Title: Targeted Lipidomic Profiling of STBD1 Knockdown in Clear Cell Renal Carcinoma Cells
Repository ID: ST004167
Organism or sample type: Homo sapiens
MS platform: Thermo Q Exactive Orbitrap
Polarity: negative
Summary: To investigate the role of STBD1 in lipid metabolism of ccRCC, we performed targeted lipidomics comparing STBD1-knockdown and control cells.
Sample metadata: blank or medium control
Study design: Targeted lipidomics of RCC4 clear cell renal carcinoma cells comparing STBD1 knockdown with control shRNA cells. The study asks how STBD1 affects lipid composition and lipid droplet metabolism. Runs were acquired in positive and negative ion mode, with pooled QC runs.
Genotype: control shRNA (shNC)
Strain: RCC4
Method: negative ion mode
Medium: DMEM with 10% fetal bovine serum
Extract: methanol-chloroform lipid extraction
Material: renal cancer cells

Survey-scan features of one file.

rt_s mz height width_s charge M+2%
1187 213.8890 1.1e4 28 - -
1187 313.1658 1.0e4 16 - -
1189 385.9531 1.3e4 23 - -
1189 208.0976 1.3e4 31 - -
1191 472.7635 3.3e4 159 - -
1191 228.1603 1.8e4 104 - -
1191 597.8566 1.4e4 11 - -
1191 561.8406 1.3e4 62 - -
1191 756.7391 1.3e4 26 - -
1191 214.1446 1.2e4 33 - -
1191 380.2723 1.1e4 11 - -
1191 784.8301 1.0e4 18 - -
1194 519.8400 2.5e4 78 - -
1194 511.8841 1.3e4 28 - -
1194 345.1921 1.2e4 29 - -
1194 485.8211 1.2e4 13 - -
1195 507.8142 2.2e4 110 - -
1195 521.1431 2.1e4 115 - -
1195 232.9314 2.0e4 21 - -
1195 701.7484 1.7e4 28 - -
1195 802.6725 1.2e4 33 - -
1195 814.6983 1.0e4 19 - -
1197 454.1350 3.6e4 91 - -
1197 606.7414 2.6e4 76 - -
1197 474.7604 2.3e4 44 - -
1197 248.9863 2.2e4 21 - -
1197 258.7740 1.9e4 146 - -
1197 830.7611 1.9e4 42 - -
1197 711.7758 1.8e4 60 - -
1197 538.0571 1.6e4 112 - -
1197 720.7887 1.5e4 15 - -
1197 265.8392 1.4e4 34 - -
1197 359.8752 1.3e4 20 - -
1197 400.9092 1.3e4 13 - -
1197 634.7413 1.2e4 24 - -
1197 406.7733 1.2e4 8 - -
1197 394.0198 1.1e4 15 - -
1199 536.1532 5.2e4 88 1 -
1199 446.0954 1.9e4 34 - -
1199 676.5009 1.1e4 10 - -
1200 223.8856 3.7e4 104 - -
1200 429.1509 2.6e4 223 - -
1200 567.7697 1.6e4 52 - -
1200 629.8282 1.2e4 13 - -
1200 558.2377 1.1e4 36 - -
1200 1265.9799 1.1e4 11 - -
1200 712.7573 1.1e4 19 - -
1200 363.8074 1.0e4 13 - -
1202 598.7098 2.3e4 162 - -
1202 361.8724 1.5e4 18 - -
1202 368.8721 1.2e4 24 - -
1204 228.9026 5.5e4 197 - -
1204 449.8558 3.1e4 112 - -
1204 678.7227 2.0e4 52 - -
1204 436.8596 1.5e4 14 - -
1204 555.8058 1.4e4 50 - -
1204 448.8393 1.3e4 13 - -
1205 552.7769 2.8e4 49 - -
1205 431.8568 1.4e4 14 - -
1205 673.4816 1.1e4 13 - -
1205 390.8811 1.1e4 10 - -
1205 672.8584 1.1e4 19 - -
1207 209.8335 6.7e4 104 - -
1207 424.8338 5.5e4 205 - -
1207 480.7954 4.7e4 149 - -
1207 451.8528 2.6e4 75 - -
1207 744.7135 2.1e4 44 - -
1207 219.0871 1.7e4 162 - -
1207 635.7573 1.5e4 65 - -
1207 233.9145 1.5e4 96 - -
1207 521.9132 1.4e4 46 - -
1208 548.7829 4.2e4 172 - -
1208 491.1151 2.2e4 58 - -
1208 386.9321 1.9e4 60 - -
1208 371.8394 1.8e4 154 - -
1208 249.7891 1.8e4 42 - -
1208 375.9104 1.7e4 24 - -
1208 812.7006 1.6e4 13 - -
1208 518.1865 1.6e4 36 - -
1208 497.1383 1.5e4 34 - -
1208 618.2215 1.4e4 36 - -
1208 557.7402 1.0e4 18 - -
1210 534.1564 5.2e4 93 1 -
1210 546.1820 5.1e4 58 1 24
1210 550.7800 4.9e4 183 - -
1210 243.9530 4.6e4 218 - -
1210 381.8682 2.7e4 197 - -
1210 587.8279 2.3e4 45 - -
1210 438.0637 2.3e4 34 - -
1210 426.8304 2.1e4 31 - -
1210 652.8015 2.0e4 39 - -
1210 499.7826 1.8e4 97 - -
1210 668.6944 1.7e4 65 - -
1210 734.6846 1.5e4 85 - -
1210 212.8493 1.4e4 13 - -
1210 633.7595 1.2e4 19 - -
1210 589.8994 1.1e4 18 - -
1212 221.8885 1.2e5 104 - -
1212 432.8655 1.1e5 220 - -
1212 364.8779 9.4e4 220 - -
1212 286.8617 7.5e4 216 - -
1212 288.8588 7.4e4 216 - -
1212 217.8653 6.5e4 93 - -
1212 482.1661 5.9e4 18 1 64
1212 616.7702 4.6e4 81 - -
1212 420.0380 3.1e4 76 - -
1212 315.8777 2.6e4 176 - -
1212 506.1313 2.6e4 34 - -
1212 620.7645 2.5e4 55 - -
1212 494.8183 2.4e4 154 - -
1212 577.7987 2.1e4 88 - -
1212 388.9294 2.1e4 55 - -
1212 516.8266 2.0e4 23 - -
1212 203.8440 2.0e4 45 - -
1212 352.9095 1.9e4 28 - -
1212 461.8815 1.9e4 68 - -
1212 410.8680 1.9e4 23 - -
1212 574.1776 1.6e4 44 - -
1212 243.7550 1.5e4 122 - -
1212 742.7157 1.5e4 49 - -
1212 511.8999 1.4e4 13 - -
1212 487.1097 1.4e4 55 - -
1212 508.7952 1.4e4 8 - -
1212 565.7730 1.4e4 88 - -
1212 213.0554 1.3e4 21 - -
1212 205.0504 1.1e4 26 - -
1212 325.2025 1.1e4 99 - -
1213 434.8624 7.5e4 218 - -
1213 490.1121 7.4e4 120 - -
1213 520.1399 7.3e4 122 - -
1213 456.1321 2.9e4 94 - -
1213 663.8461 2.9e4 48 - -
1213 575.8013 2.9e4 19 - -
1213 396.9609 2.7e4 55 - -
1213 522.1369 2.4e4 78 - -
1213 822.7291 1.9e4 34 - -
1213 224.8799 1.9e4 49 - -
1213 368.2679 1.8e4 45 - -
1215 231.9174 9.3e4 98 - -
1215 694.7864 6.1e4 21 - -
1215 356.8462 4.9e4 176 - -
1215 391.8971 4.4e4 218 - -
1215 519.1462 2.6e4 57 - -
1215 688.7513 2.5e4 21 - -
1215 272.0961 2.2e4 114 - -
1215 439.8267 2.0e4 66 - -
1215 341.2699 1.9e4 286 - -
1215 674.7286 1.9e4 86 - -
1215 713.7730 1.8e4 10 - -
1215 219.8625 1.5e4 24 - -
1215 299.1863 1.3e4 11 - -
1216 249.9703 7.8e4 29 - -
1216 544.1852 7.6e4 62 - -
1216 248.9847 7.4e4 30 - -
1216 560.8087 7.3e4 86 - -
1216 628.7963 6.1e4 80 - -
1216 422.8368 5.6e4 189 - -
1216 696.7835 4.6e4 75 - -
1216 436.0667 3.9e4 39 - -
1216 764.7701 3.4e4 24 - -
1216 676.7255 3.1e4 58 - -
1216 645.7858 3.1e4 24 - -
1216 752.7442 3.0e4 27 - -
1216 653.8178 2.6e4 71 - -
1216 387.2391 2.4e4 40 - -
1216 220.1011 2.2e4 21 - -
1216 1365.9731 2.1e4 32 - -
1216 630.7928 1.9e4 37 - -
1216 643.7891 1.9e4 58 - -
1216 212.9108 1.8e4 8 - -
1216 227.1649 1.8e4 13 - -
1216 574.7853 1.6e4 37 - -
1216 283.2281 1.5e4 23 - -
1216 824.7278 1.5e4 14 - -
1216 289.1295 1.3e4 60 - -
1218 502.1383 9.8e4 120 - -
1218 502.8501 9.4e4 218 - -
1218 492.8213 7.3e4 216 - -
1218 366.8748 7.1e4 220 - -
1218 504.1349 6.9e4 98 1 -
1218 418.0411 4.4e4 48 - -
1218 754.7418 3.6e4 44 - -
1218 207.1387 2.6e4 184 - -
1218 255.9219 2.1e4 175 - -
1218 606.1955 2.1e4 24 - -
1218 325.9066 1.8e4 179 - -
1218 340.2366 1.7e4 229 - -
1218 227.0923 1.6e4 98 - -
1218 789.7916 1.6e4 34 - -
1218 485.3483 1.4e4 10 - -
1218 431.2595 1.3e4 40 - -
1218 225.1492 1.2e4 10 - -
1218 232.8969 1.0e4 19 - -
1220 215.8682 9.0e4 115 - -
1220 297.8694 7.8e4 16 - -
1220 490.8243 7.7e4 215 - -
1220 618.7674 5.7e4 76 - -
1220 686.7549 5.4e4 53 - -
1220 459.8846 5.3e4 81 - -
1220 323.9095 5.0e4 117 - -
1220 517.8431 4.1e4 52 - -
1220 684.7572 3.8e4 52 - -
1220 540.7512 3.5e4 149 - -
1220 248.9552 2.7e4 26 - -
1220 301.8633 2.6e4 11 - -
1220 251.7868 2.6e4 55 - -
1220 509.8111 2.4e4 42 - -
1220 562.8056 2.2e4 88 - -
1220 415.8368 2.0e4 19 - -
1220 358.8432 1.9e4 128 - -
1220 572.8340 1.8e4 29 - -
1220 269.1760 1.8e4 10 - -
1220 347.8493 1.6e4 13 - -
1220 701.8086 1.5e4 24 - -
1220 331.1766 1.4e4 22 - -
1220 361.8723 1.3e4 8 - -
1221 299.8663 7.8e4 16 - -
1221 558.8116 6.7e4 106 - -
1221 299.9193 5.0e4 48 - -
1221 425.8655 4.2e4 16 - -
1221 201.9404 3.7e4 22 - -
1221 256.7769 3.3e4 153 - -
1221 420.8967 2.5e4 15 - -
1221 458.8682 2.4e4 45 - -
1221 545.1877 2.3e4 55 - -
1221 483.8241 2.0e4 13 - -
1221 317.9271 1.9e4 10 - -
1221 259.8163 1.8e4 14 - -
1221 308.9087 1.7e4 40 - -
1221 257.2125 1.5e4 10 - -
1221 428.0697 1.5e4 44 - -
1221 384.8970 1.5e4 8 - -
1221 551.8112 1.4e4 13 - -
1221 419.1221 1.3e4 10 - -
1223 261.8926 7.3e4 13 - -
1223 357.8782 5.8e4 13 - -
1223 307.8982 5.5e4 8 - -
1223 263.8896 5.4e4 11 - -
1223 527.8721 4.9e4 62 - -
1223 255.8221 4.4e4 8 - -
1223 257.8192 4.1e4 8 - -
1223 309.8952 4.0e4 11 - -
1223 251.0923 2.7e4 8 - -
1223 232.9314 2.3e4 13 - -
1223 385.9526 2.0e4 19 - -
1223 495.8495 1.9e4 22 - -
1223 300.8847 1.8e4 21 - -
1223 248.8442 1.8e4 19 - -
1223 529.8691 1.7e4 80 - -
1223 431.8567 1.7e4 13 - -
1223 213.0766 1.6e4 10 - -
1223 556.8718 1.5e4 32 - -
1223 586.8112 1.3e4 44 - -
1224 636.8281 1.2e5 24 - -
1224 367.9066 1.1e5 16 - -
1224 204.9399 5.7e4 32 - -
1224 219.8451 5.4e4 10 - -
1224 221.8422 4.3e4 10 - -
1224 429.8598 3.9e4 70 - -
1224 561.8403 3.7e4 18 - -
1224 493.8528 3.5e4 11 - -
1224 526.8554 3.4e4 15 - -
1224 271.9213 3.2e4 8 - -
1224 208.0646 3.2e4 19 - -
1224 512.1667 3.2e4 32 - -
1224 254.7799 2.8e4 55 - -
1224 832.7580 2.5e4 19 - -
1224 203.9406 2.5e4 53 - -
1224 354.9143 2.4e4 75 - -
1224 697.8156 2.2e4 7 - -
1224 584.8141 2.2e4 31 - -
1224 756.7401 1.4e4 8 - -
1226 704.8152 9.3e4 26 - -
1226 435.8943 8.5e4 16 - -
1226 772.8026 8.5e4 10 1 58
1226 706.8121 8.1e4 11 - -
1226 308.9165 8.1e4 76 - -
1226 570.8375 8.0e4 76 - -
1226 638.8252 7.9e4 34 - -
1226 401.9255 5.7e4 24 - -
1226 469.9132 5.6e4 44 - -
1226 595.8597 5.0e4 40 - -
1226 257.9391 4.4e4 16 - -
1226 222.8779 4.3e4 13 - -
1226 731.8338 4.1e4 19 - -
1226 497.8470 3.3e4 26 - -
1226 220.8773 3.3e4 11 - -
1226 565.8343 3.3e4 19 - -
1226 390.8703 3.1e4 14 - -
1226 265.9508 3.0e4 32 - -
1226 219.8784 2.7e4 37 - -
1226 226.9626 2.7e4 29 - -
1226 900.7426 2.5e4 10 - -
1226 633.8219 2.2e4 24 - -
1226 216.8793 2.2e4 26 - -
1226 526.2188 2.0e4 13 - -
1226 629.8278 1.9e4 10 - -
1228 643.8511 9.9e4 11 - -
1228 225.8969 9.3e4 8 - -
1228 507.8761 8.9e4 8 - -
1228 444.8911 8.0e4 42 - -
1228 840.7903 7.9e4 6 - -
1228 605.8892 7.7e4 13 - -
1228 575.8635 7.6e4 14 - -
1228 503.8820 7.3e4 14 1 -
1228 376.9036 6.9e4 83 - -
1228 264.0303 6.7e4 58 - -
1228 537.9007 6.2e4 31 - -
1228 333.9384 6.0e4 32 - -
1228 241.9463 5.6e4 15 - -
1228 371.9010 5.4e4 32 - -
1228 908.7785 4.9e4 16 - -
1228 847.8123 4.8e4 13 - -
1228 842.7876 4.8e4 10 - -
1228 571.8692 4.8e4 14 - -
1228 639.8566 4.5e4 11 - -
1228 910.7750 4.4e4 11 - -
1228 867.8081 4.3e4 22 - -
1228 707.8440 3.9e4 16 - -
1228 227.8941 3.3e4 5 - -
1228 843.8184 3.1e4 10 - -
1228 239.9029 3.0e4 28 - -
1228 233.9303 2.8e4 30 - -
1229 213.8254 1.1e5 8 - -
1229 986.7944 1.1e5 13 - -
1229 248.9865 9.8e4 21 - -
1229 211.8267 9.1e4 6 - -
1229 402.8852 8.3e4 10 - -
1229 711.8387 7.9e4 11 - -
1229 337.9063 7.5e4 6 - -
1229 1054.7824 7.2e4 14 - -
1229 215.8243 6.6e4 10 - -
1229 779.8257 6.2e4 10 1 -
1229 221.0244 5.9e4 13 - -
1229 730.8192 5.5e4 8 - -
1229 332.9221 5.4e4 10 - -
1229 202.9392 5.4e4 18 - -
1229 920.8064 5.3e4 13 - -
1229 673.8750 5.0e4 16 - -
1229 387.1146 4.6e4 8 - -
1229 809.8507 4.5e4 11 - -
1229 594.8434 4.5e4 10 - -
1229 341.1090 4.3e4 11 - -
1229 775.8319 3.5e4 11 - -
1229 247.9827 3.2e4 18 - -
1229 976.7657 3.1e4 11 - -
1229 430.9261 3.0e4 18 - -
1229 271.1917 3.0e4 247 - -
1229 1051.7773 2.9e4 11 - -
1229 392.8566 2.6e4 5 - -
1229 200.9397 2.2e4 40 - -
1229 317.9657 2.2e4 22 - -
1229 205.9879 1.9e4 47 - -
1231 876.8229 1.1e5 10 1 -
1231 944.8111 8.3e4 13 1 -
1231 400.9094 7.4e4 11 - -
1231 762.8486 6.4e4 6 - -
1231 396.8909 6.2e4 5 - -
1231 766.8553 6.0e4 6 - -
1231 1012.7966 5.8e4 10 - -
1231 1122.7676 5.6e4 11 - -
1231 1190.7575 5.2e4 8 - -
1231 694.8619 5.2e4 11 - -
1231 824.8101 4.3e4 6 - -
1231 1056.7815 3.9e4 10 - -
1231 600.8540 3.2e4 6 - -
1231 566.9020 3.1e4 24 - -
1231 588.8736 2.8e4 19 - -
1231 1044.7534 2.6e4 14 - -
1231 464.8788 2.5e4 6 - -
1231 668.8416 2.4e4 6 - -
1231 248.9558 2.0e4 11 - -
1231 499.3645 1.6e4 22 - -
1232 1132.7981 1.2e5 11 - -
1232 650.8689 1.1e5 18 - -
1232 962.8317 1.1e5 6 - -
1232 718.8560 8.2e4 21 1 -
1232 855.8334 7.8e4 8 1 -
1232 854.8313 7.4e4 11 - -
1232 990.8058 6.2e4 11 1 65
1232 741.8619 5.9e4 13 - -
1232 753.8531 5.9e4 10 - -
1232 821.8411 5.6e4 8 - -
1232 685.8654 5.4e4 10 - -
1232 1268.7719 4.3e4 10 - -
1232 827.3563 4.2e4 6 - -
1232 834.8429 3.7e4 8 - -
1232 851.8222 3.7e4 13 - -
1232 970.8165 3.5e4 6 - -
1232 702.8770 3.5e4 13 - -
1232 925.8265 3.5e4 10 - -
1232 803.8251 3.3e4 13 - -
1232 793.3631 3.2e4 8 - -
1232 868.8368 3.2e4 10 - -
1232 983.7880 3.2e4 14 - -
1232 693.8546 3.1e4 8 - -
1232 1038.8037 2.9e4 10 - -
1232 1028.7729 2.4e4 11 - -
1232 203.0598 2.1e4 18 - -
1232 200.7332 1.9e4 14 - -
